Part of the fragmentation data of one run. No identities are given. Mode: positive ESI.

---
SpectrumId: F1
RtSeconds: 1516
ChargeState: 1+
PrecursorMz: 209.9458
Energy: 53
mz_array: [74.933,75.995,92.003,151.088,195.106]
intensity_array: [53.5,49.2,100.0,56.9,54.5]

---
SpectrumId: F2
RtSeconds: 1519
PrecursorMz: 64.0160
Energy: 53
mz_array: [54.573,64.018]
intensity_array: [36.5,100.0]

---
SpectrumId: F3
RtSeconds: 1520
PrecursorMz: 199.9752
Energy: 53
mz_array: [61.544,61.780,63.756,69.161,75.686,81.674,92.003,98.046,118.342,133.607,149.494]
intensity_array: [24.7,23.4,28.7,22.7,22.8,24.8,100.0,25.1,26.8,26.8,26.2]

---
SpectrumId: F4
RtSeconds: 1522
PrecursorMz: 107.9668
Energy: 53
mz_array: [63.000,65.891,92.003]
intensity_array: [71.8,56.4,100.0]

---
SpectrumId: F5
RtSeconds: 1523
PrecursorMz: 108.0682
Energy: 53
mz_array: [55.846,61.769,66.116,92.003,92.498]
intensity_array: [74.4,97.6,98.6,100.0,86.8]

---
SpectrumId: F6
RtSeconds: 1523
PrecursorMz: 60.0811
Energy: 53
mz_array: [50.022,60.081]
intensity_array: [0.6,100.0]

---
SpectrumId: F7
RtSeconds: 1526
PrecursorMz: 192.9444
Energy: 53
mz_array: [51.672,62.893,86.679,91.544,113.349,165.718]
intensity_array: [67.2,89.2,86.6,81.2,92.6,100.0]

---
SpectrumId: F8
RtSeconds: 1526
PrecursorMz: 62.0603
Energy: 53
mz_array: [53.050,54.553,58.078,60.491,62.060]
intensity_array: [13.6,12.0,13.2,13.6,100.0]

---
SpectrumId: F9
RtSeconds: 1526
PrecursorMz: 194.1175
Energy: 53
mz_array: [57.024,58.065,95.049,107.049,129.979,135.044,149.060,194.117]
intensity_array: [13.8,20.6,36.1,99.2,16.2,95.8,26.8,100.0]

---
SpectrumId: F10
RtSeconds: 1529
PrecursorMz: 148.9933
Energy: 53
mz_array: [66.496,91.292,107.967]
intensity_array: [38.5,38.5,100.0]

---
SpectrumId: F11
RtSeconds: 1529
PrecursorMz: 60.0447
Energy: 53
mz_array: [57.983,60.045]
intensity_array: [7.2,100.0]

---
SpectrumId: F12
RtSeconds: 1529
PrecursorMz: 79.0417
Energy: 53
mz_array: [52.019,54.474,60.226,60.753,63.099,63.998,79.042]
intensity_array: [100.0,4.9,5.0,4.5,4.6,7.2,8.7]

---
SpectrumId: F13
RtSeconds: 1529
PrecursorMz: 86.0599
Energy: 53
mz_array: [58.066,86.060]
intensity_array: [28.9,100.0]

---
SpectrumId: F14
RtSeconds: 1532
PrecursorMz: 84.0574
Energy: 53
mz_array: [56.050,63.937]
intensity_array: [100.0,71.3]

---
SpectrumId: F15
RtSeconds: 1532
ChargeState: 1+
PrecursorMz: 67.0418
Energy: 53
mz_array: [51.153,51.296,65.389]
intensity_array: [91.7,97.0,100.0]

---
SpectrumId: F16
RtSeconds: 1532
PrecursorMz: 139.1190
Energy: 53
mz_array: [50.225,68.145,73.164,92.110,93.006,102.650,130.004]
intensity_array: [20.2,23.9,20.6,100.0,26.3,21.9,27.2]

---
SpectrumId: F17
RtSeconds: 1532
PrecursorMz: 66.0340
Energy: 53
mz_array: [60.048,61.474,63.998,66.034]
intensity_array: [2.5,3.0,2.5,100.0]

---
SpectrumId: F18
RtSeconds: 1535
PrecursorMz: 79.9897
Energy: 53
mz_array: [74.073,78.114]
intensity_array: [94.0,100.0]

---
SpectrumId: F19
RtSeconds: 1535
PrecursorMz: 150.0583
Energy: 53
mz_array: [50.958,50.977,56.050,61.011,70.084,104.053,133.032,140.945]
intensity_array: [19.8,19.0,100.0,83.3,23.3,51.0,59.7,31.8]

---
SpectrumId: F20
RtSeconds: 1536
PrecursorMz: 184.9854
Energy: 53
mz_array: [50.548,56.641,56.712,68.050,70.024,86.704,89.273,92.004,109.789,117.789,130.789]
intensity_array: [43.5,43.4,47.8,48.2,46.4,56.2,52.0,100.0,57.5,61.6,54.3]

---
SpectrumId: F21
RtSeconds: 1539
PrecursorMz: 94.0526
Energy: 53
mz_array: [52.019,59.266,67.042,71.663,92.002]
intensity_array: [100.0,48.0,47.6,64.5,66.7]

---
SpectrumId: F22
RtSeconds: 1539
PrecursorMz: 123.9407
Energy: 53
mz_array: [59.068,77.092,80.050]
intensity_array: [31.3,100.0,33.2]

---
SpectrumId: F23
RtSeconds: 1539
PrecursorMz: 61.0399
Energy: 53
mz_array: [61.029,61.040,61.084]
intensity_array: [38.7,100.0,64.7]

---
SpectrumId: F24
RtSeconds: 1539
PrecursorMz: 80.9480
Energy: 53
mz_array: [53.998,54.034]
intensity_array: [34.4,100.0]

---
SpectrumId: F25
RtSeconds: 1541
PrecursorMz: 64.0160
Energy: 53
mz_array: [54.558,58.603,64.018]
intensity_array: [30.8,43.9,100.0]

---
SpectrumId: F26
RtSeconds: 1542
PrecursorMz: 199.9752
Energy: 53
mz_array: [63.006,65.923,75.100,136.945,155.040]
intensity_array: [93.6,83.5,83.9,100.0,93.4]

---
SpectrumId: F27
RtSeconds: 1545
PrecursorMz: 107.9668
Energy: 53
mz_array: [63.000,68.955,91.024,92.002]
intensity_array: [92.5,63.0,57.6,100.0]

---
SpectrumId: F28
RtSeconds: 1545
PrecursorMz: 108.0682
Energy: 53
mz_array: [77.974,97.056]
intensity_array: [93.3,100.0]

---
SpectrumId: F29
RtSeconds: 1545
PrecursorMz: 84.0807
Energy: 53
mz_array: [56.050,84.081]
intensity_array: [26.2,100.0]

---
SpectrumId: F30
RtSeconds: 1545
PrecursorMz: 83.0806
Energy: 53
mz_array: [58.850,71.624]
intensity_array: [75.2,100.0]

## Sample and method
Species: Mus musculus
Instrument: Thermo Q Exactive Orbitrap
Preparation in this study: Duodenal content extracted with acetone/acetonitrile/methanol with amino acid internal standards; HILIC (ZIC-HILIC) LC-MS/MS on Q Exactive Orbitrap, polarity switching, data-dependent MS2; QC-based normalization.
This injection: dose: 3 µg per mouse; time: 4 h after injection; material: duodenum intestinal content; treatment: intracerebroventricular leptin; chromatography: HILIC; Merck SeQuant ZIC-HILIC (150 x 2.1 mm, 5 µm)
Title: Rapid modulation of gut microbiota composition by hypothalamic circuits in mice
